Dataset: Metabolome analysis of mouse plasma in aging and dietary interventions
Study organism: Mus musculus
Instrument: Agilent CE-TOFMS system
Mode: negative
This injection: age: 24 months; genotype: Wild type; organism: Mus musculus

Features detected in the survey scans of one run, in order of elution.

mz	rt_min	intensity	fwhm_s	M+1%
61.350	26.23	2.2e3	7	-
58.714	26.24	4.4e3	5	-
137.048	26.24	1.5e3	8	-
118.756	26.25	1.9e3	7	-
121.715	26.25	1.6e3	5	-
60.302	26.27	5.5e3	8	-
118.073	26.27	2.0e3	7	-
118.928	26.28	1.9e3	17	-
61.191	26.29	2.4e3	5	-
92.453	26.31	1.9e3	5	-
120.174	26.32	8.3e3	8	-
123.990	26.32	2.1e3	12	-
117.954	26.32	1.7e3	6	-
121.279	26.33	2.3e3	4	-
123.994	26.33	1.9e3	18	-
121.177	26.34	2.7e3	3	-
696.026	26.34	1.5e3	59	-
60.338	26.35	5.4e3	9	-
120.397	26.35	4.9e3	7	-
60.777	26.36	3.2e3	5	-
61.182	26.36	2.4e3	4	-
118.427	26.36	2.1e3	8	-
118.572	26.36	1.8e3	7	-
121.144	26.37	3.1e3	3	-
60.864	26.38	2.8e3	4	-
96.970	26.38	1.7e3	13	-
120.384	26.39	5.1e3	7	-
118.161	26.39	2.3e3	5	-
61.528	26.39	1.8e3	3	-
120.735	26.41	3.2e3	5	-
92.409	26.42	2.1e3	3	-
60.207	26.44	6.7e3	8	-
60.411	26.44	4.6e3	8	-
60.855	26.44	3.0e3	5	-
92.437	26.44	1.9e3	4	-
61.091	26.45	3.3e3	11	-
118.370	26.45	2.2e3	4	-
121.856	26.45	1.5e3	7	-
92.148	26.46	7.7e3	7	-
60.746	26.46	3.0e3	3	-
61.499	26.46	2.0e3	7	-
60.270	26.47	6.0e3	8	-
106.018	26.47	1.4e3	6	-
58.759	26.51	4.5e3	7	-
92.192	26.51	3.9e3	39	-
121.638	26.51	1.7e3	8	-
194.984	26.51	1.7e3	19	-
155.005	26.52	1.4e3	33	-
61.209	26.53	2.4e3	4	-
61.437	26.53	1.9e3	5	-
62.132	26.53	1.5e3	4	-
120.410	26.54	4.9e3	8	-
120.946	26.54	2.7e3	7	-
120.174	26.55	8.1e3	9	-
120.537	26.55	4.0e3	5	-
121.375	26.55	2.2e3	5	-
61.921	26.55	1.4e3	7	-
119.950	26.56	7.3e3	7	-
58.750	26.56	4.3e3	5	-
118.325	26.56	2.2e3	7	-
60.167	26.57	7.3e3	28	-
61.460	26.57	1.8e3	9	-
118.490	26.58	2.1e3	7	-
118.592	26.58	1.9e3	5	-
121.690	26.60	1.7e3	5	-
194.984	26.60	1.5e3	6	-
137.044	26.60	1.5e3	17	-
119.886	26.61	8.7e3	6	-
60.203	26.61	6.4e3	3	-
118.928	26.61	1.9e3	7	-
60.275	26.62	5.7e3	5	-
58.599	26.62	3.6e3	5	-
120.838	26.63	2.8e3	8	-
60.149	26.64	7.4e3	6	-
144.992	26.64	1.7e3	57	-
666.026	26.64	1.4e3	18	-
77.997	26.65	2.3e3	11	-
194.989	26.66	1.8e3	14	-
61.670	26.66	1.7e3	8	-
61.903	26.66	1.5e3	5	-
119.695	26.70	1.2e4	6	-
121.818	26.70	1.6e3	6	-
120.626	26.71	3.7e3	4	-
118.959	26.71	2.0e3	6	-
61.537	26.71	1.8e3	9	-
59.941	26.72	7.7e3	8	-
121.587	26.72	1.8e3	5	-
60.700	26.73	3.3e3	5	-
61.182	26.74	2.5e3	7	-
61.255	26.74	2.3e3	6	-
121.510	26.74	2.0e3	3	-
123.990	26.75	2.2e3	5	-
60.964	26.76	2.8e3	6	-
62.095	26.77	1.5e3	7	-
92.554	26.77	1.5e3	9	-
59.897	26.78	8.9e3	5	-
59.919	26.78	8.4e3	7	-
120.678	26.78	3.4e3	6	-
61.806	26.80	1.6e3	12	-
59.789	26.81	1.1e4	7	-
61.560	26.81	1.8e3	5	-
92.134	26.82	8.1e3	4	-
60.818	26.82	2.8e3	6	-
58.462	26.82	1.7e3	5	-
60.601	26.83	4.0e3	9	-
96.970	26.84	1.6e3	13	-
120.646	26.85	3.6e3	7	-
120.979	26.85	2.6e3	5	-
118.959	26.85	1.9e3	5	-
59.951	26.86	7.7e3	7	-
91.035	26.86	1.8e3	5	-
60.483	26.87	4.3e3	9	-
121.228	26.87	2.3e3	7	-
121.459	26.87	1.9e3	8	-
118.769	26.87	1.8e3	8	-
121.702	26.87	1.7e3	7	-
137.044	26.87	1.5e3	44	-
61.090	26.88	3.4e3	26	-
92.148	26.90	7.9e3	3	-
58.910	26.90	4.3e3	5	-
120.844	26.90	3.0e3	5	-
119.900	26.91	8.2e3	5	-
120.244	26.92	6.3e3	9	-
121.625	26.92	1.7e3	8	-
123.990	26.93	2.1e3	5	-
118.503	26.94	2.0e3	4	-
119.976	26.95	7.2e3	8	-
120.174	26.96	7.7e3	5	-
61.638	26.96	1.9e3	5	-
117.946	26.96	1.8e3	5	-
194.984	26.96	1.6e3	14	-
120.882	26.97	2.8e3	8	-
118.578	26.97	2.1e3	11	-
59.847	26.98	9.5e3	4	-
60.148	26.98	9.1e3	14	-
92.163	27.00	4.3e3	5	-
58.728	27.01	4.2e3	7	-
60.773	27.01	3.0e3	5	-
92.147	27.02	7.7e3	5	-
121.734	27.02	1.6e3	5	-
60.271	27.04	5.7e3	6	-
120.895	27.04	2.8e3	7	-
120.921	27.04	2.7e3	6	-
118.224	27.04	2.1e3	6	-
118.465	27.04	2.0e3	5	-
60.320	27.06	5.5e3	9	-
60.809	27.06	3.0e3	3	-
118.313	27.06	2.1e3	6	-
118.731	27.06	1.8e3	5	-
121.856	27.06	1.5e3	7	-
60.709	27.07	3.3e3	8	-
118.971	27.08	1.9e3	7	-
61.820	27.10	1.6e3	6	-
92.437	27.12	1.7e3	4	-
120.786	27.14	3.2e3	5	-
118.212	27.14	2.1e3	5	-
92.392	27.14	2.0e3	7	-
75.983	27.14	1.5e3	7	-
61.802	27.16	1.6e3	6	-
137.048	27.17	1.8e3	17	-
60.167	27.19	7.2e3	6	-
92.143	27.21	8.2e3	7	-
119.989	27.22	6.7e3	7	-
60.402	27.22	4.7e3	5	-
62.104	27.22	1.5e3	5	-
58.910	27.23	4.0e3	5	-
58.492	27.23	2.1e3	5	-
120.684	27.24	3.6e3	5	-
120.639	27.24	3.5e3	7	-
121.574	27.24	2.0e3	5	-
61.751	27.24	1.5e3	5	-
60.185	27.26	7.3e3	115	-
60.809	27.26	3.0e3	5	-
61.651	27.29	1.6e3	5	-
61.213	27.30	2.4e3	8	-
61.537	27.30	1.8e3	5	-
121.676	27.30	1.6e3	6	-
120.946	27.31	2.7e3	3	-
118.262	27.31	2.2e3	7	-
118.934	27.31	2.0e3	5	-
60.121	27.32	9.4e3	13	-
120.174	27.32	8.3e3	11	-
58.625	27.32	3.7e3	7	-
144.996	27.32	1.5e3	13	-
121.580	27.33	1.9e3	11	-
61.564	27.33	1.8e3	5	-
61.619	27.33	1.7e3	7	-
59.815	27.34	1.0e4	11	-
58.888	27.34	4.3e3	5	-
121.625	27.34	1.8e3	7	-
60.203	27.35	6.7e3	5	-
92.191	27.35	3.5e3	6	-
60.859	27.35	2.9e3	7	-
77.997	27.35	2.3e3	5	-
60.510	27.36	4.1e3	4	-
61.405	27.36	2.1e3	5	-
120.269	27.37	6.0e3	7	-
120.895	27.37	2.8e3	6	-
118.807	27.39	1.7e3	7	-
120.243	27.40	6.1e3	4	-
